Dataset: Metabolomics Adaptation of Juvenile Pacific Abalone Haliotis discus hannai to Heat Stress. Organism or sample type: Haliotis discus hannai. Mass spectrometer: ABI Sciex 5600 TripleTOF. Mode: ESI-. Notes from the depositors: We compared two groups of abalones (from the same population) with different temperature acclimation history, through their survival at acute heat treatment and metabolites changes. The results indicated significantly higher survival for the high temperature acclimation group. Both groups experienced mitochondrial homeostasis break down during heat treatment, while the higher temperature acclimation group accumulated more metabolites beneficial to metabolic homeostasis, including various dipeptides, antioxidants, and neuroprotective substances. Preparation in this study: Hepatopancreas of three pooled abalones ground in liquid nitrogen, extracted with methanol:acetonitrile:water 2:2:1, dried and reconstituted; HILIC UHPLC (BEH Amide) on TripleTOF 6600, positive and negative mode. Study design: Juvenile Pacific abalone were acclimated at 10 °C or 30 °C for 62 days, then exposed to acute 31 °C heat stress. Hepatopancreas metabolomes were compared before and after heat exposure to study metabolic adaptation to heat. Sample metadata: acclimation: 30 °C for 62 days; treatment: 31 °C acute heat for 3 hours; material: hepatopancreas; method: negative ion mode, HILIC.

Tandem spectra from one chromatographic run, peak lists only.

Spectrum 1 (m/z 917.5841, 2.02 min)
strong (>30%): 137.988
weak (<5%): 79.956 80.964 122.978 902.527

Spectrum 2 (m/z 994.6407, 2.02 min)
strong (>30%): 140.014 183.015 215.037 951.588
medium (5-30%): 97.005 137.989 139.030 172.035 243.016 764.530 821.531 891.559 917.530 919.570
weak (<5%): 112.017 122.978 185.002 186.026

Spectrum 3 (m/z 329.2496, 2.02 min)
strong (>30%): 181.125 199.135 211.138
medium (5-30%): 59.013 99.081 129.093 144.081 169.121 183.141 193.125 197.123 227.126 229.145 281.195 293.217 311.215
weak (<5%): 122.974 124.004

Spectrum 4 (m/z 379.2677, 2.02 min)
strong (>30%): 85.032 122.974 124.009 155.112 183.099 231.034 335.143
medium (5-30%): 91.055 97.027 114.032 165.016 189.128 195.136 221.118 223.133 283.268 343.231 361.054

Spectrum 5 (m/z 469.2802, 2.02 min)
strong (>30%): 255.235
medium (5-30%): 152.998 195.006 213.017 451.244
weak (<5%): 61.985 78.956 80.969 94.982 96.962 112.018 120.967 122.978 138.982 155.091 167.022 177.108 180.033

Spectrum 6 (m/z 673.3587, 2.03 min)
strong (>30%): 465.235
medium (5-30%): 224.064 255.228 655.313
weak (<5%): 180.035 181.063 189.072 206.015 256.091 280.185 340.186 389.220 422.227 433.210 439.256 451.244 469.273 483.245

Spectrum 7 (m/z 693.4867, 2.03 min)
strong (>30%): 391.221 409.238 465.229 673.326
medium (5-30%): 78.958 122.985 137.986 152.998 180.037 224.059 253.306 255.233 301.214 303.252 363.201 437.211 655.299 675.267

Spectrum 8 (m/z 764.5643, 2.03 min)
strong (>30%): 301.216 303.232
medium (5-30%): 255.228 281.245 329.249 478.287 480.314 693.442
weak (<5%): 257.226 275.207 283.268 302.215 391.221 409.230 460.275 462.300 500.281 526.297

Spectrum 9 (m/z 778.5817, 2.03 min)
strong (>30%): 301.216 764.506
medium (5-30%): 112.981 255.235 257.235 281.249 302.227 303.234 315.227 696.454 721.939
weak (<5%): 122.985 283.214 284.196 325.177 329.252 343.176 391.218

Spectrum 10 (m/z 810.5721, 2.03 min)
strong (>30%): 736.496
medium (5-30%): 301.212 778.508
weak (<5%): 227.200 315.192 452.275 480.324 725.440 750.544 751.452 760.494

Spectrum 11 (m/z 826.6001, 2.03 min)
strong (>30%): 736.488 752.531 764.514
medium (5-30%): 241.223 301.212 303.230 315.232 679.469 705.480 706.451 749.539 750.505 765.525 766.555 767.489 810.532
weak (<5%): 122.974 255.235

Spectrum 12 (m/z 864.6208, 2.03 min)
strong (>30%): 790.540
medium (5-30%): 281.254 752.520
weak (<5%): 59.013 61.986 87.009 301.221 303.242 329.242 705.473 738.507 743.469 744.481 766.536 787.513 789.529 802.522 805.499

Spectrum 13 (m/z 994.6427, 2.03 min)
strong (>30%): 140.007 172.033 183.012 215.042 790.528
medium (5-30%): 97.006 112.014 139.026 764.518 802.534 821.543 864.592 919.549 951.571
weak (<5%): 213.047 301.214 789.529 791.532

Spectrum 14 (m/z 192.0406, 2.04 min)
strong (>30%): 104.050 148.038
medium (5-30%): 79.958 80.962 103.042
weak (<5%): 64.018 71.018 72.016 77.037 79.018 84.046 102.036 106.980 134.023 150.021 177.033

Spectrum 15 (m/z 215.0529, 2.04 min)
strong (>30%): 41.999 97.003 112.015
medium (5-30%): 140.009
weak (<5%): 69.011 71.024 96.020 104.049 112.996 114.029 135.049

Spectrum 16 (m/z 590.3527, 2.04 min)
strong (>30%): 137.986
medium (5-30%): 79.958 80.967 97.003
weak (<5%): 71.026 112.020 122.977 135.042 140.001 205.030 236.031 428.211 486.193 513.191 514.175 514.695 515.186 546.203

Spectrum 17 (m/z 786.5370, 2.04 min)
strong (>30%): 736.484
medium (5-30%): 301.212 303.232 712.481
weak (<5%): 122.985 137.988 227.198 255.208 257.233 275.211 304.234 305.262 326.214 452.281 502.295 514.181 590.211 735.417

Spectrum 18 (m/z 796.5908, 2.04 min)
strong (>30%): 722.498
medium (5-30%): 122.978 301.209 736.488 739.504
weak (<5%): 44.998 59.017 61.989 79.959 180.041 241.217 257.226 275.199 300.283 303.215 315.194 711.420 786.523

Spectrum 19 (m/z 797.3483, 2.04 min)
strong (>30%): 122.977 722.505 723.510
medium (5-30%): 79.956 180.026 301.214 302.220 673.329 721.244 736.500 737.503 740.502 765.486
weak (<5%): 94.984 227.188 411.188 438.284 465.238

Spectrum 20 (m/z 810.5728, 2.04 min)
strong (>30%): 736.492
medium (5-30%): 301.216
weak (<5%): 59.013 227.203 452.281 723.510 778.503

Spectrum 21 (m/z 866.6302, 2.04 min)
strong (>30%): 736.496 792.549
medium (5-30%): 87.009 745.482 804.545 810.536
weak (<5%): 112.951 277.217 281.249 301.226 303.239 329.249 719.460 746.503 764.518 789.525 791.552 807.518

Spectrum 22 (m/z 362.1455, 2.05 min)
strong (>30%): 79.956 207.021
medium (5-30%): 155.068
weak (<5%): 43.017 61.987 80.962 83.011 83.988 91.059 92.054 121.103 122.980 124.001 125.047 127.073 137.099 169.086 210.120

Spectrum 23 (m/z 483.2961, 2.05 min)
strong (>30%): 255.230
medium (5-30%): 152.993
weak (<5%): 79.956 122.977 137.989 207.021 227.037 245.034

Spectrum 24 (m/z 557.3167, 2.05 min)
strong (>30%): 329.249
medium (5-30%): 122.977 152.994 255.235
weak (<5%): 78.953 137.975 158.052 165.091 205.032 227.029 245.056 285.265 301.216 302.222 304.219 311.168 462.288 483.282

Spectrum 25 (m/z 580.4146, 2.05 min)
strong (>30%): 59.014 303.230 479.298
medium (5-30%): 83.011 122.975 193.070 301.221 329.244 461.282 506.350 521.312 557.284 563.221
weak (<5%): 126.907 157.050 175.058 180.030 217.072

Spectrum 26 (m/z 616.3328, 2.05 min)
strong (>30%): 408.213
medium (5-30%): 189.070 426.221 479.311 521.302 598.293
weak (<5%): 79.955 94.981 122.981 141.065 164.003 167.047 235.185 303.239 357.126 365.220 461.294 512.147

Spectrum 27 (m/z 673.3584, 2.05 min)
strong (>30%): 465.238
medium (5-30%): 181.062 224.068 408.207 616.286 655.328
weak (<5%): 122.975 123.981 140.064 141.065 152.993 163.054 167.047 189.068 256.089 389.195 422.218 483.238

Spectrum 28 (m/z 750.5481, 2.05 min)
strong (>30%): 301.212 303.239 315.229 465.229 655.313 673.318
medium (5-30%): 122.983 137.986 180.035 224.051 227.211 241.221 253.203 255.237 257.221 269.245 466.306 668.448

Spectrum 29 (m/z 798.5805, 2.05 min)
strong (>30%): 724.520 738.507
medium (5-30%): 122.977 275.206 301.216 303.234 651.434 677.441 678.462 721.523 736.530 737.495 750.509
weak (<5%): 179.007 180.032 241.215 257.233 302.215

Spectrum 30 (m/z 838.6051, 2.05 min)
strong (>30%): 764.522
weak (<5%): 255.228 301.216
